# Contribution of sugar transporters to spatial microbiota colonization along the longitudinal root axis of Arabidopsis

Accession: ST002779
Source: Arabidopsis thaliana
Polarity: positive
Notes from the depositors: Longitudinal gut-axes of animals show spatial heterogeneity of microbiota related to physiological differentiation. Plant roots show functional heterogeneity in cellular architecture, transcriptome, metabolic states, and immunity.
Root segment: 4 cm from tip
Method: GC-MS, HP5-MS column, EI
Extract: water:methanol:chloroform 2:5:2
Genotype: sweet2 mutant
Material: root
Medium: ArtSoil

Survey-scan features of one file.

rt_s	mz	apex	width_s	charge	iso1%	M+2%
966	217.1	5.6e3	4	-	-	-
967	361.1	2.2e3	2	-	-	-
967	189.0	1.7e3	4	-	-	-
967	191.0	6.3e3	2	1	19	-
970	327.1	1.4e3	2	-	-	-
970	319.1	1.3e3	2	-	-	-
973	245.0	1.2e3	3	-	-	-
974	441.2	3.4e3	2	1	38	27
974	206.1	3.3e3	2	-	-	-
974	243.1	2.6e3	2	-	-	-
974	157.0	2.1e3	2	-	-	-
974	163.0	1.3e3	2	-	-	-
974	367.2	1.1e4	2	1	37	22
974	221.1	1.1e4	2	1	26	16
974	433.2	1.1e4	2	-	-	-
974	205.1	7.4e3	3	-	-	-
974	393.2	6.6e3	2	1	38	21
974	293.1	5.1e3	2	1	32	22
974	189.0	4.0e3	2	-	-	-
974	456.2	2.8e3	2	1	45	26
974	190.1	2.7e3	2	-	-	-
974	177.0	2.6e3	3	-	-	-
974	203.1	2.2e3	2	-	-	-
974	304.1	1.9e3	1	-	-	-
974	317.1	1.6e3	2	-	-	-
974	344.1	1.3e3	2	-	-	-
974	382.1	1.2e3	2	-	-	-
975	291.1	8.5e3	2	-	-	-
975	507.3	5.9e3	2	1	38	27
975	434.2	5.2e3	2	1	40	14
975	143.0	3.8e3	2	-	-	-
975	292.1	2.9e3	2	-	-	-
975	343.1	2.7e3	2	-	-	-
975	230.0	2.6e3	2	-	-	-
975	161.0	2.6e3	2	-	-	-
975	419.2	2.0e3	2	1	43	25
975	231.0	1.9e3	2	-	-	-
975	406.1	1.3e3	2	-	-	-
975	215.0	1.5e3	2	-	-	-
975	175.0	1.3e3	3	-	-	-
975	81.0	1.2e3	6	-	-	-
976	356.0	2.1e3	2	-	-	-
976	357.0	1.5e3	2	-	-	-
976	355.1	4.4e3	2	-	-	-
976	232.1	4.9e3	2	1	27	9
976	358.1	2.4e3	2	1	34	-
977	341.1	1.9e3	3	-	-	-
981	117.0	6.3e3	2	1	13	-
981	327.2	3.8e3	2	1	31	-
981	132.0	3.1e3	2	-	-	-
981	129.0	2.7e3	2	-	-	-
981	145.0	2.0e3	2	-	-	-
986	157.0	3.1e3	2	-	-	-
986	129.0	2.9e3	2	-	-	-
986	262.0	2.0e3	2	-	-	-
986	229.0	1.9e3	2	-	-	-
986	113.9	1.6e3	2	-	-	-
986	189.0	1.3e3	3	-	-	-
986	205.1	1.0e4	2	1	23	-
986	217.1	6.7e3	2	1	24	12
986	103.0	6.3e3	3	-	-	-
986	97.0	2.6e3	2	-	-	-
986	305.1	1.4e3	5	-	-	-
986	327.3	1.1e4	2	1	28	11
986	89.0	2.4e3	2	-	-	-
986	83.0	2.0e3	2	-	-	-
986	111.0	1.2e3	3	-	-	-
987	204.0	1.9e3	2	-	-	-
987	84.0	1.7e3	3	-	-	-
988	357.1	1.5e3	2	-	-	-
989	290.1	2.5e3	2	-	-	-
995	83.1	2.5e3	2	-	-	-
995	157.1	7.9e3	2	1	13	-
995	126.0	5.5e3	3	-	-	-
995	139.0	4.3e3	2	-	-	-
995	229.1	2.1e3	2	-	-	-
995	247.1	1.6e3	2	-	-	-
995	231.1	1.2e3	2	-	-	-
995	201.1	1.2e3	2	-	-	-
996	97.0	3.9e3	2	-	-	-
996	155.1	3.6e3	2	-	-	-
996	125.0	1.5e3	2	-	-	-
996	113.0	1.4e3	3	-	-	-
996	143.0	1.4e3	2	-	-	-
996	213.0	1.3e3	2	-	-	-
996	111.0	2.4e3	2	-	-	-
996	108.0	1.5e3	3	-	-	-
996	115.0	1.3e3	2	-	-	-
996	71.1	1.2e3	2	-	-	-
998	319.1	4.7e3	4	-	-	-
999	205.1	3.0e3	4	-	-	-
999	320.1	1.8e3	2	-	-	-
1001	221.0	5.6e3	2	-	-	-
1001	295.1	3.1e3	2	-	-	-
1001	222.0	1.5e3	2	-	-	-
1001	369.1	1.6e3	2	-	-	-
1001	296.0	1.3e3	1	-	-	-
1001	111.1	3.9e3	3	-	-	-
1001	156.0	1.2e3	3	-	-	-
1002	97.1	5.5e3	2	-	-	-
